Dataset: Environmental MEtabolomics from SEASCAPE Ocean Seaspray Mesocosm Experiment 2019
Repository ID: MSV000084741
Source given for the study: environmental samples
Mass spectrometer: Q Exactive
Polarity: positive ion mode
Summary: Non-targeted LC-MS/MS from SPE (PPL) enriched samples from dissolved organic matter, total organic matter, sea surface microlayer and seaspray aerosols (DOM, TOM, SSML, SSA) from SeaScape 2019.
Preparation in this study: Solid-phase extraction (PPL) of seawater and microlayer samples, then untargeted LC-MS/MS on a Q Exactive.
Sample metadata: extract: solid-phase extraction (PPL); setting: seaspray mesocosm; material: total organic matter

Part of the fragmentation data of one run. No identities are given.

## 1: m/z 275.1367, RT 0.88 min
mz | 275.139 | 230.079 | 217.105 | 203.092 | 243.113 | 131.046 | 243.082
height | 100 | 30 | 2 | 2 | 1 | 1 | 1

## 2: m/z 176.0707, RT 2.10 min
mz | 176.072 | 148.039 | 130.029 | 133.028 | 148.076 | 133.065
height | 100 | 64 | 28 | 6 | 3 | 2

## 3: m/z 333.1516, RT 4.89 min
mz | 333.154 | 275.147 | 315.135 | 315.099 | 287.143 | 301.121 | 273.122 | 287.102
height | 100 | 3 | 1 | 1 | 1 | 1 | 1 | 1

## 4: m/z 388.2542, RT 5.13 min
mz | 388.250 | 89.059 | 133.086 | 177.112 | 352.232
height | 100 | 45 | 34 | 3 | 2

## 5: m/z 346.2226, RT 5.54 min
mz | 102.055 | 346.225 | 120.066 | 328.212 | 147.117 | 60.044 | 310.202 | 133.101 | 105.070 | 145.101 | 93.070 | 284.223 | 245.154 | 254.176 | 159.117 | 263.165 | 329.216 | 107.086
height | 100 | 84 | 49 | 41 | 8 | 6 | 6 | 5 | 5 | 5 | 5 | 5 | 5 | 5 | 4 | 4 | 4 | 4

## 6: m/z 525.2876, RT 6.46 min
mz | 481.262
height | 100

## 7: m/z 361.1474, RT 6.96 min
mz | 361.147 | 303.178 | 315.180
height | 100 | 1 | 1

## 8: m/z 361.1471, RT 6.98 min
mz | 361.148 | 303.178 | 315.179
height | 100 | 1 | 1

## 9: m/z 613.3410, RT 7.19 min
mz | 122.071
height | 100

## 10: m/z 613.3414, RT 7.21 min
mz | 122.072
height | 100

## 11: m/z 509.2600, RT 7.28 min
mz | 509.256 | 465.231 | 447.220 | 122.071 | 451.259
height | 100 | 1 | 1 | 1 | 1

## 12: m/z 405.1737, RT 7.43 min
mz | 405.170 | 347.204 | 333.188 | 345.224 | 344.221 | 327.098 | 345.108 | 373.103 | 387.159 | 309.090 | 245.129 | 387.197 | 341.146 | 299.103 | 215.107 | 313.149 | 227.109 | 299.131
height | 100 | 10 | 4 | 3 | 2 | 2 | 2 | 2 | 1 | 1 | 1 | 1 | 1 | 1 | 1 | 1 | 1 | 1

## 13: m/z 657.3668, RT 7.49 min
mz | 122.071
height | 100

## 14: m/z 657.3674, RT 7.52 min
mz | 657.398 | 657.285 | 657.229 | 656.373 | 657.504
height | 100 | 19 | 6 | 5 | 5

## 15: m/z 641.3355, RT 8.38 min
mz | 122.072
height | 100

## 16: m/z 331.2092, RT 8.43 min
mz | 331.210 | 114.091
height | 100 | 1

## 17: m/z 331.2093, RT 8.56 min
mz | 331.210 | 330.243 | 330.204
height | 100 | 13 | 1

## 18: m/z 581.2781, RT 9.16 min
mz | 122.071 | 184.074 | 345.156
height | 100 | 82 | 74

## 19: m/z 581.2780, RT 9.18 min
mz | 122.072
height | 100

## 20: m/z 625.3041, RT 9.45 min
mz | 122.071 | 184.073 | 140.107 | 200.869 | 149.024 | 105.996 | 449.388 | 207.005
height | 100 | 69 | 68 | 42 | 40 | 39 | 37 | 36

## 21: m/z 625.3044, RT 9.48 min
mz | 122.071
height | 100

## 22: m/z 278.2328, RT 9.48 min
mz | 232.133 | 233.132 | 246.112 | 260.130 | 218.117 | 260.164 | 218.084
height | 100 | 100 | 92 | 88 | 88 | 79 | 68

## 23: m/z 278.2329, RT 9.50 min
mz | 233.134 | 260.130 | 204.104 | 232.098 | 232.136 | 260.167 | 246.113 | 218.120
height | 100 | 69 | 60 | 59 | 54 | 49 | 46 | 40

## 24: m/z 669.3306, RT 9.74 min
mz | 184.075 | 122.072 | 104.108
height | 100 | 66 | 58

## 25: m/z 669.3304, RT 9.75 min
mz | 184.073
height | 100

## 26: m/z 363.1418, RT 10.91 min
mz | 299.163 | 345.170 | 303.159 | 285.149 | 257.155 | 229.123 | 317.178 | 201.091 | 215.108 | 135.081 | 107.086 | 327.163 | 271.134 | 161.096 | 271.170 | 123.081 | 203.107 | 239.107
height | 100 | 88 | 87 | 81 | 64 | 62 | 62 | 59 | 59 | 58 | 57 | 51 | 50 | 49 | 49 | 48 | 47 | 44

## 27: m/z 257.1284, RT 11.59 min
mz | 229.134 | 257.130 | 242.105 | 228.089 | 229.099 | 212.107 | 200.094 | 201.139 | 214.108 | 184.112 | 240.102 | 213.066 | 197.083 | 239.119 | 241.097 | 227.082 | 201.103 | 187.087
height | 100 | 76 | 56 | 41 | 34 | 24 | 9 | 8 | 8 | 7 | 6 | 6 | 6 | 5 | 5 | 5 | 5 | 3

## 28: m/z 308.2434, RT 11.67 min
mz | 248.166
height | 100

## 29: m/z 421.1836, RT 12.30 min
mz | 421.187 | 305.102 | 193.050 | 149.024 | 305.066 | 217.086 | 306.106 | 261.112 | 207.065 | 69.070 | 255.087 | 194.053 | 143.034 | 189.055 | 150.027 | 306.070 | 255.159 | 93.070
height | 100 | 52 | 41 | 30 | 17 | 13 | 7 | 6 | 6 | 3 | 2 | 2 | 2 | 2 | 2 | 2 | 2 | 2

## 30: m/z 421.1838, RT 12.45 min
mz | 421.189 | 305.101 | 305.065 | 149.024 | 193.050 | 306.105 | 207.066 | 255.158 | 306.069 | 217.086 | 261.113 | 139.074 | 189.054 | 150.092 | 135.081 | 69.070 | 194.052 | 121.101
height | 100 | 72 | 51 | 26 | 21 | 10 | 8 | 8 | 7 | 5 | 4 | 4 | 3 | 3 | 3 | 2 | 2 | 2
